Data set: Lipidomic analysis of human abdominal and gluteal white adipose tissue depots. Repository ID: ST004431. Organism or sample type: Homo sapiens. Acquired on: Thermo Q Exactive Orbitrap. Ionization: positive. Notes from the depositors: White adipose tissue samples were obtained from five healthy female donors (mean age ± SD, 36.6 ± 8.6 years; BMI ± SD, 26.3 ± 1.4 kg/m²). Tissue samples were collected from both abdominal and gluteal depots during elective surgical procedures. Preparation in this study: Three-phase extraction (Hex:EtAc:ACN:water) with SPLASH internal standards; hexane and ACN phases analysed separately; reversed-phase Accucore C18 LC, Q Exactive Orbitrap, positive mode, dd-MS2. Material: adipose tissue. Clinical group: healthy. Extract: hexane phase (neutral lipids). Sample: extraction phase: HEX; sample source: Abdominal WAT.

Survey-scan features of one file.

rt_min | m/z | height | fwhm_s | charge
28.23 | 889.7694 | 8.7e4 | 48 | -
28.23 | 565.8199 | 7.9e4 | 24 | -
28.23 | 930.7787 | 6.9e4 | 21 | -
28.23 | 352.2467 | 6.7e4 | 38 | -
28.27 | 283.2636 | 2.6e5 | 573 | -
28.27 | 592.5422 | 1.0e5 | 422 | -
28.27 | 453.3987 | 9.2e4 | 337 | -
28.27 | 701.2555 | 7.2e4 | 24 | -
28.32 | 793.7126 | 9.0e4 | 48 | -
28.32 | 507.8603 | 8.0e4 | 21 | -
28.32 | 475.4157 | 7.9e4 | 49 | -
28.32 | 460.7840 | 7.2e4 | 21 | -
28.32 | 361.8564 | 7.0e4 | 21 | -
28.36 | 476.3301 | 8.7e4 | 140 | -
28.36 | 358.2010 | 8.4e4 | 51 | -
28.36 | 488.3593 | 6.6e4 | 21 | -
28.41 | 429.8441 | 1.1e5 | 384 | -
28.41 | 652.5529 | 7.8e4 | 67 | -
28.41 | 502.3750 | 7.8e4 | 96 | -
28.41 | 846.4860 | 7.1e4 | 19 | -
28.45 | 273.1853 | 2.6e5 | 504 | -
28.45 | 895.7162 | 1.1e5 | 233 | -
28.45 | 740.6399 | 7.6e4 | 59 | -
28.45 | 687.2024 | 7.4e4 | 43 | -
28.45 | 326.3425 | 6.8e4 | 43 | -
28.50 | 593.5995 | 6.7e4 | 21 | -
28.54 | 267.1724 | 2.1e5 | 526 | -
28.54 | 619.3530 | 9.6e4 | 367 | -
28.58 | 364.3426 | 1.3e5 | 435 | -
28.58 | 298.2462 | 7.7e4 | 40 | -
28.58 | 371.3271 | 7.6e4 | 134 | -
28.58 | 655.5717 | 7.6e4 | 37 | -
28.58 | 266.8501 | 7.3e4 | 27 | -
28.58 | 566.5718 | 7.1e4 | 13 | -
28.63 | 288.9557 | 1.3e5 | 332 | -
28.63 | 587.5477 | 9.1e4 | 72 | -
28.63 | 640.4627 | 7.2e4 | 37 | -
28.67 | 654.3330 | 2.6e5 | 549 | -
28.67 | 647.3846 | 1.4e5 | 459 | -
28.67 | 283.2269 | 9.7e4 | 416 | -
28.67 | 260.9494 | 8.6e4 | 245 | -
28.72 | 898.7357 | 9.5e4 | 122 | -
28.72 | 696.5788 | 8.9e4 | 45 | -
28.76 | 628.5000 | 1.2e5 | 440 | -
28.76 | 281.2117 | 8.1e4 | 130 | -
28.76 | 835.7630 | 7.5e4 | 64 | -
28.81 | 270.2148 | 7.6e4 | 56 | -
28.81 | 389.2693 | 6.3e4 | 13 | -
28.85 | 289.2742 | 1.5e5 | 467 | -
28.85 | 432.2814 | 7.1e4 | 19 | -
28.94 | 370.1289 | 2.1e5 | 502 | -
28.94 | 701.2561 | 6.8e4 | 35 | -
28.98 | 502.4115 | 7.8e4 | 116 | -
28.98 | 370.2958 | 7.4e4 | 29 | -
29.07 | 344.8663 | 2.0e5 | 405 | -
29.12 | 328.3579 | 1.1e5 | 419 | -
29.12 | 333.3350 | 7.8e4 | 35 | -
29.12 | 514.4104 | 7.7e4 | 24 | -
29.12 | 670.5631 | 7.4e4 | 43 | -
29.12 | 255.1960 | 7.2e4 | 16 | -
29.16 | 482.4060 | 5.3e5 | 660 | -
29.16 | 341.0942 | 9.0e4 | 166 | -
29.16 | 266.8501 | 6.5e4 | 24 | -
29.20 | 426.2188 | 8.6e4 | 61 | -
29.20 | 336.2386 | 7.9e4 | 243 | -
29.20 | 303.2899 | 6.3e4 | 21 | -
29.25 | 773.2756 | 7.8e4 | 40 | -
29.25 | 832.2418 | 7.0e4 | 61 | -
29.25 | 416.3547 | 6.7e4 | 21 | -
29.29 | 365.1062 | 6.6e4 | 35 | -
29.34 | 340.2935 | 6.5e4 | 27 | -
29.38 | 495.8348 | 1.3e5 | 411 | -
29.38 | 565.8197 | 8.3e4 | 109 | -
29.38 | 303.1582 | 7.1e4 | 107 | -
29.43 | 575.8480 | 6.6e4 | 35 | -
29.51 | 385.1787 | 6.3e4 | 16 | -
29.56 | 470.3337 | 7.6e4 | 98 | -
29.60 | 270.2147 | 6.7e4 | 13 | -
29.69 | 672.5267 | 8.2e4 | 77 | -
29.69 | 335.2564 | 7.7e4 | 21 | -
29.69 | 558.5106 | 7.4e4 | 37 | -
29.69 | 570.4377 | 6.6e4 | 21 | -
29.74 | 269.1747 | 6.6e4 | 40 | -
29.78 | 932.7925 | 6.8e4 | 19 | -
29.83 | 769.7114 | 6.9e4 | 13 | -
29.83 | 780.6707 | 6.2e4 | 24 | -
29.87 | 294.2409 | 8.0e4 | 93 | -
29.87 | 432.2816 | 7.6e4 | 61 | -
29.91 | 326.2331 | 8.4e4 | 185 | -
29.91 | 476.3301 | 7.3e4 | 56 | -
29.91 | 835.7662 | 6.8e4 | 24 | -
29.96 | 365.1061 | 7.7e4 | 24 | -
29.96 | 542.9289 | 7.6e4 | 13 | -
30.00 | 601.5223 | 7.2e4 | 45 | -
30.05 | 470.3335 | 8.3e4 | 32 | -
30.05 | 474.3801 | 7.9e4 | 24 | -
30.09 | 502.4114 | 7.6e4 | 53 | -
30.09 | 860.7724 | 7.4e4 | 29 | -
30.09 | 304.2488 | 7.1e4 | 24 | -
30.14 | 371.3271 | 7.0e4 | 32 | -
30.18 | 470.8128 | 1.6e5 | 367 | -
30.18 | 538.8005 | 1.5e5 | 362 | -
30.18 | 416.3545 | 8.0e4 | 37 | -
30.18 | 271.1156 | 7.3e4 | 32 | -
30.18 | 255.1959 | 6.9e4 | 43 | -
30.23 | 342.8692 | 3.0e5 | 446 | -
30.23 | 769.7119 | 7.4e4 | 21 | -
30.23 | 303.1581 | 7.4e4 | 35 | -
30.27 | 284.9617 | 3.6e5 | 427 | -
30.27 | 468.8159 | 1.6e5 | 373 | -
30.27 | 563.8226 | 1.4e5 | 400 | -
30.27 | 553.4607 | 1.2e5 | 356 | -
30.27 | 846.4862 | 9.2e4 | 109 | -
30.27 | 497.8319 | 8.9e4 | 294 | -
30.27 | 570.4376 | 8.2e4 | 21 | -
30.27 | 478.9281 | 8.1e4 | 77 | -
30.31 | 740.7659 | 1.1e5 | 234 | -
30.31 | 251.1633 | 9.3e4 | 307 | -
30.31 | 522.3859 | 9.1e4 | 186 | -
30.31 | 464.3595 | 8.3e4 | 75 | -
30.31 | 687.2026 | 7.7e4 | 32 | -
30.31 | 371.8851 | 6.8e4 | 21 | -
30.36 | 392.9374 | 6.8e4 | 19 | -
30.40 | 299.1471 | 7.2e4 | 93 | -
30.45 | 514.4101 | 8.0e4 | 40 | -
30.49 | 623.3045 | 7.6e4 | 24 | -
30.54 | 333.3004 | 1.1e5 | 381 | -
30.54 | 269.1746 | 7.6e4 | 29 | -
30.54 | 307.1904 | 7.4e4 | 64 | -
30.54 | 457.2757 | 6.8e4 | 24 | -
30.62 | 891.7848 | 2.5e5 | 523 | -
30.62 | 888.7660 | 2.3e5 | 296 | -
30.62 | 878.7392 | 2.0e5 | 475 | -
30.62 | 917.8001 | 9.5e4 | 240 | -
30.62 | 932.7938 | 8.7e4 | 29 | -
30.62 | 326.2330 | 8.3e4 | 128 | -
30.62 | 898.7356 | 8.1e4 | 21 | -
30.62 | 502.3748 | 7.3e4 | 51 | -
30.62 | 362.2262 | 7.2e4 | 16 | -
30.62 | 558.5104 | 6.6e4 | 27 | -
30.67 | 369.8883 | 2.3e5 | 510 | -
30.67 | 832.2421 | 8.4e4 | 53 | -
30.67 | 337.2738 | 6.8e4 | 24 | -
30.71 | 478.8447 | 4.7e5 | 400 | -
30.71 | 442.3020 | 2.1e5 | 443 | -
30.71 | 328.0119 | 1.7e5 | 488 | -
30.71 | 370.2955 | 7.4e4 | 75 | -
30.71 | 280.2356 | 6.9e4 | 24 | -
30.76 | 604.7911 | 1.5e5 | 372 | -
30.80 | 674.7756 | 1.3e5 | 299 | -
30.80 | 271.1888 | 8.2e4 | 130 | -
30.85 | 269.1366 | 6.8e4 | 16 | -
30.89 | 427.2459 | 6.4e4 | 27 | -
30.94 | 267.1580 | 9.7e4 | 318 | -
30.94 | 437.3465 | 7.4e4 | 40 | -
31.02 | 410.8570 | 5.9e5 | 411 | -
31.02 | 284.9938 | 1.4e5 | 419 | -
31.02 | 363.3111 | 9.1e4 | 104 | -
31.02 | 615.4873 | 9.0e4 | 313 | -
31.02 | 701.2550 | 7.6e4 | 16 | -
31.02 | 474.3800 | 7.6e4 | 32 | -
31.02 | 319.2251 | 7.5e4 | 96 | -
31.02 | 558.5106 | 7.0e4 | 27 | -
31.02 | 652.5525 | 6.7e4 | 19 | -
31.02 | 761.8256 | 6.3e4 | 24 | -
31.07 | 284.9106 | 2.4e5 | 494 | -
31.07 | 855.8303 | 8.5e4 | 43 | -
31.11 | 570.4377 | 8.3e4 | 45 | -
31.11 | 643.8364 | 7.4e4 | 32 | -
31.11 | 341.0942 | 7.2e4 | 27 | -
31.11 | 340.2933 | 7.0e4 | 40 | -
31.16 | 514.8765 | 7.2e4 | 35 | -
31.20 | 309.2053 | 2.5e5 | 512 | -
31.20 | 530.4067 | 9.9e4 | 77 | -
31.20 | 255.1959 | 8.3e4 | 64 | -
31.25 | 672.5268 | 7.9e4 | 13 | -
31.25 | 478.9279 | 7.6e4 | 51 | -
31.29 | 337.2352 | 1.1e5 | 340 | -
31.29 | 846.4862 | 8.0e4 | 21 | -
31.29 | 353.2305 | 6.8e4 | 29 | -
31.33 | 682.8071 | 3.0e5 | 256 | -
31.33 | 631.8100 | 1.2e5 | 331 | -
31.33 | 442.3705 | 9.8e4 | 122 | -
31.33 | 541.4515 | 8.1e4 | 120 | -
31.33 | 464.3590 | 7.5e4 | 37 | -
31.38 | 684.8041 | 2.0e5 | 250 | -
31.38 | 773.2754 | 8.5e4 | 160 | -
31.42 | 263.0819 | 7.6e4 | 72 | -
31.42 | 835.7677 | 7.4e4 | 61 | -
31.42 | 325.2003 | 6.6e4 | 16 | -
31.47 | 438.3797 | 6.3e5 | 633 | -
31.47 | 412.8539 | 3.9e5 | 430 | -
31.47 | 425.2156 | 3.6e5 | 470 | -
31.47 | 497.4252 | 1.1e5 | 372 | -
31.47 | 337.2164 | 8.1e4 | 83 | -
31.47 | 895.7163 | 7.6e4 | 35 | -
31.47 | 474.3799 | 7.1e4 | 59 | -
31.47 | 956.7553 | 6.4e4 | 29 | -
31.51 | 546.8323 | 4.3e5 | 304 | -
31.51 | 569.4344 | 2.0e5 | 266 | -
